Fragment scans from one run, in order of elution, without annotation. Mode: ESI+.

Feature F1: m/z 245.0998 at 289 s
(245.101,100)
(237.119,5)
(235.120,8)
(227.202,7)
(226.125,5)
(213.163,8)
(212.138,7)
(209.195,7)
(206.033,9)
(199.075,9)
(194.136,5)
(148.086,8)
(97.104,8)
(85.104,6)

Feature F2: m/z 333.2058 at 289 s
(333.208,100)
(331.303,20)
(331.231,17)
(317.147,10)
(313.227,11)
(312.931,12)
(305.129,11)
(265.193,9)
(253.103,10)
(239.113,11)
(221.150,15)
(219.000,10)
(145.110,10)
(129.055,11)

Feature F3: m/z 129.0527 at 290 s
(129.053,100)
(114.043,5)
(113.961,5)
(96.990,3)
(95.028,9)
(93.059,11)
(87.057,6)

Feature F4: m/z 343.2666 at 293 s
(343.264,50)
(341.254,41)
(327.284,14)
(326.265,33)
(325.257,100)
(264.886,15)
(242.910,18)
(240.232,39)
(200.111,17)
(197.035,14)
(193.146,14)
(189.042,15)
(109.098,31)
(95.014,15)

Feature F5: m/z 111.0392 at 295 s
(99.013,69)
(90.900,15)
(88.022,100)
(79.018,98)
(74.976,79)

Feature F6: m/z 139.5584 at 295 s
(123.119,6)
(122.977,7)
(122.077,9)
(121.011,8)
(120.981,100)
(120.961,5)
(102.970,78)
(84.960,84)

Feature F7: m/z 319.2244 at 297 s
(319.224,100)
(311.983,6)
(301.072,9)
(299.208,8)
(294.070,8)
(273.115,5)
(263.019,6)
(257.197,5)
(256.101,8)
(222.093,7)
(221.925,7)
(201.049,6)
(175.150,8)
(139.150,7)

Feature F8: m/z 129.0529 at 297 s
(129.052,100)
(118.999,11)
(112.122,26)
(95.030,34)
(83.087,19)

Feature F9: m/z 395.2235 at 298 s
(395.222,100)
(380.312,4)
(378.211,5)
(374.941,4)
(345.984,4)
(326.173,5)
(316.943,4)
(283.177,5)
(279.186,6)
(272.090,4)
(251.112,5)
(210.052,4)
(202.118,5)
(145.121,5)

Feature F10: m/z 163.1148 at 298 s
(163.116,100)
(153.069,24)
(149.063,27)
(145.149,16)
(145.102,33)
(143.994,18)
(131.108,22)
(128.093,17)
(116.006,22)
(115.062,30)
(99.025,26)
(93.034,22)
(85.105,20)
(84.974,22)

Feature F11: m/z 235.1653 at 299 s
(221.148,86)
(219.053,66)
(215.141,50)
(214.754,40)
(207.051,100)
(197.021,56)
(194.127,42)
(193.124,41)
(182.040,39)
(178.909,48)
(176.120,45)
(174.112,64)
(168.980,42)
(130.987,45)

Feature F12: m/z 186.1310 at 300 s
(186.129,100)
(181.127,90)
(176.011,25)
(175.082,22)
(173.996,23)
(167.148,23)
(163.114,73)
(161.094,22)
(159.093,23)
(145.106,26)
(133.980,26)
(105.033,23)
(103.056,24)
(97.101,24)

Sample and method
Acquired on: maXis
Sample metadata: run type: blank; method: C18 reverse phase, ESI positive, maXis
Project: Shiseido skin samples
